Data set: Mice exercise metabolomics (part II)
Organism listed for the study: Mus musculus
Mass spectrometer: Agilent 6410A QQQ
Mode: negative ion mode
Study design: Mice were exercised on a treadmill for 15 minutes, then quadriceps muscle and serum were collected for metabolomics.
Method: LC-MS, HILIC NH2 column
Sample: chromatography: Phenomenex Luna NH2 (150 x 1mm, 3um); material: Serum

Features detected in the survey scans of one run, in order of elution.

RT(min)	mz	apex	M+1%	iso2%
33.29	199.807	1.3e3	-	-
33.29	212.931	6.9e2	-	-
33.30	232.996	1.0e3	-	-
33.30	211.064	8.2e2	-	-
33.30	262.068	7.3e2	-	-
33.32	257.927	9.4e2	-	-
33.32	331.099	6.7e2	-	-
33.34	326.028	7.8e2	-	-
33.34	233.046	7.3e2	-	-
33.34	275.108	6.7e2	-	-
33.35	272.885	1.3e3	-	-
33.35	280.984	9.1e2	-	-
33.35	136.895	8.6e2	-	-
33.37	365.036	7.0e2	-	-
33.39	274.054	1.5e3	-	-
33.39	177.043	1.1e3	-	-
33.39	262.062	8.9e2	-	-
33.39	327.017	7.7e2	-	-
33.39	380.978	7.2e2	-	-
33.40	544.967	7.4e2	-	-
33.40	644.962	6.7e2	-	-
33.42	141.018	8.2e2	-	-
33.42	435.088	8.1e2	-	-
33.42	329.091	7.9e2	-	-
33.44	330.920	1.6e3	-	-
33.44	341.031	6.8e2	-	-
33.45	248.046	1.9e3	-	-
33.45	271.088	8.7e2	-	-
33.47	230.989	1.1e3	-	-
33.47	313.909	7.5e2	-	-
33.49	292.893	9.3e2	-	-
33.49	314.911	8.9e2	-	-
33.49	327.021	7.5e2	-	-
33.50	234.927	1.2e3	-	-
33.50	209.072	1.1e3	-	-
33.50	271.160	9.3e2	-	-
33.52	180.996	8.0e2	-	-
33.55	194.912	1.5e3	-	-
33.55	356.996	8.9e2	-	-
33.55	195.035	7.5e2	-	-
33.60	325.021	1.6e3	-	-
33.60	287.914	1.0e3	-	-
33.60	326.035	7.1e2	-	-
33.60	257.930	6.5e2	-	-
33.62	199.811	1.1e3	-	-
33.62	345.094	9.9e2	-	-
33.62	332.922	8.3e2	-	-
33.64	265.151	1.2e3	-	-
33.64	173.959	8.3e2	-	-
33.64	311.913	8.3e2	-	-
33.64	160.846	7.8e2	-	-
33.64	196.906	7.1e2	-	-
33.64	141.021	6.9e2	-	-
33.64	146.029	6.8e2	-	-
33.65	134.897	2.0e3	-	-
33.65	250.043	7.9e2	-	-
33.65	341.036	7.4e2	-	-
33.65	136.942	7.0e2	-	-
33.67	336.904	1.2e3	-	-
33.67	326.030	8.4e2	-	-
33.67	253.021	7.0e2	-	-
33.69	330.923	1.6e3	-	-
33.69	234.006	6.7e2	-	-
33.70	444.981	7.1e2	-	-
33.72	135.975	8.0e2	-	-
33.72	330.086	6.8e2	-	-
33.74	171.140	1.9e3	-	-
33.74	262.063	8.4e2	-	-
33.75	263.055	1.3e3	-	-
33.75	211.066	6.6e2	-	-
33.77	256.239	1.5e3	-	-
33.77	417.076	1.4e3	34	-
33.79	233.927	1.6e3	-	-
33.80	209.071	1.0e3	-	-
33.82	284.271	9.3e2	-	-
33.82	347.095	6.6e2	-	-
33.84	134.898	1.8e3	-	-
33.84	327.019	9.4e2	-	-
33.84	129.095	9.2e2	-	-
33.84	332.918	8.7e2	-	-
33.84	173.962	8.0e2	-	-
33.84	331.106	7.4e2	-	-
33.85	248.048	1.8e3	-	-
33.85	280.987	1.1e3	-	-
33.85	199.172	1.1e3	-	-
33.85	271.085	1.0e3	-	-
33.85	271.164	8.5e2	-	-
33.87	212.932	8.1e2	-	-
33.87	694.957	7.3e2	-	-
33.88	174.960	8.5e2	-	-
33.90	287.913	1.0e3	-	-
33.92	388.823	8.1e2	-	-
33.94	121.031	1.1e3	-	-
33.95	241.217	8.3e2	-	-
33.97	311.910	6.6e2	-	-
33.98	339.034	1.1e3	-	-
33.98	272.884	9.5e2	-	-
34.00	227.203	1.4e3	-	-
34.00	330.975	8.8e2	-	-
34.00	160.843	8.1e2	-	-
34.00	271.090	8.0e2	-	-
34.00	234.006	7.7e2	-	-
34.03	136.896	8.0e2	-	-
34.03	644.957	7.1e2	-	-
34.05	134.897	1.8e3	-	-
34.08	329.096	9.8e2	-	-
34.12	171.140	1.7e3	-	-
34.12	194.989	7.4e2	-	-
34.12	365.033	7.3e2	-	-
34.13	141.021	1.0e3	-	-
34.13	257.927	9.5e2	-	-
34.15	284.270	7.7e2	-	-
34.17	345.092	1.2e3	-	-
34.17	327.021	8.3e2	-	-
34.18	280.991	9.8e2	-	-
34.18	250.045	9.1e2	-	-
34.18	326.030	8.5e2	-	-
34.18	330.082	6.9e2	-	-
34.20	235.184	1.2e3	-	-
34.22	316.065	7.8e2	-	-
34.22	331.103	7.6e2	-	-
34.22	276.053	7.0e2	-	-
34.23	314.908	1.0e3	-	-
34.23	272.887	9.7e2	-	-
34.23	257.930	7.9e2	-	-
34.23	225.082	7.7e2	-	-
34.23	435.084	6.9e2	-	-
34.25	287.915	9.9e2	-	-
34.25	259.923	7.2e2	-	-
34.28	177.043	9.8e2	-	-
34.28	160.846	8.8e2	-	-
34.30	271.164	8.0e2	-	-
34.30	198.959	7.5e2	-	-
34.33	214.917	7.3e2	-	-
34.35	345.089	1.0e3	-	-
34.35	276.933	7.1e2	-	-
34.37	256.239	1.3e3	-	-
34.37	262.066	7.1e2	-	-
34.37	364.893	7.0e2	-	-
34.38	311.911	7.8e2	-	-
34.38	250.981	6.8e2	-	-
34.42	263.058	1.7e3	-	-
34.42	135.973	6.7e2	-	-
34.43	326.029	9.3e2	-	-
34.45	209.070	9.9e2	-	-
34.45	265.152	9.2e2	-	-
34.45	271.091	7.3e2	-	-
34.47	173.959	7.2e2	-	-
34.47	286.105	7.0e2	-	-
34.50	194.909	1.8e3	-	-
34.50	198.955	6.7e2	-	-
34.52	274.054	1.6e3	-	-
34.52	234.926	1.4e3	-	-
34.52	234.009	7.9e2	-	-
34.52	275.109	6.6e2	-	-
34.53	332.921	7.4e2	-	-
34.53	211.067	7.3e2	-	-
34.55	208.073	1.8e3	-	-
34.55	262.062	6.9e2	-	-
34.57	330.976	1.0e3	-	-
34.57	233.002	9.2e2	-	-
34.58	134.896	1.8e3	-	-
34.58	234.923	1.6e3	-	-
34.58	287.913	1.2e3	-	-
34.58	259.921	8.9e2	-	-
34.60	141.019	9.8e2	-	-
34.60	435.084	8.8e2	-	-
34.62	121.034	8.7e2	-	-
34.63	253.013	6.9e2	-	-
34.65	417.076	1.5e3	-	-
34.65	234.005	9.7e2	-	-
34.67	209.939	1.1e3	-	-
34.67	272.887	9.5e2	-	-
34.67	212.935	7.6e2	-	-
34.68	326.034	7.1e2	-	-
34.70	171.141	1.9e3	-	-
34.70	225.082	8.7e2	-	-
34.72	325.023	1.5e3	-	-
34.72	141.022	8.3e2	-	-
34.73	211.933	7.3e2	-	-
34.73	288.068	7.3e2	-	-
34.73	293.179	6.7e2	-	-
34.75	134.899	2.0e3	-	-
34.75	331.102	7.3e2	-	-
34.77	271.161	1.0e3	-	-
34.78	233.926	1.5e3	-	-
34.78	250.981	7.2e2	-	-
34.80	263.055	1.3e3	-	-
34.80	199.806	1.1e3	-	-
34.83	135.972	9.6e2	-	-
34.85	194.990	6.5e2	-	-
34.87	227.206	1.3e3	-	-
34.87	144.071	6.8e2	-	-
34.88	173.963	6.9e2	-	-
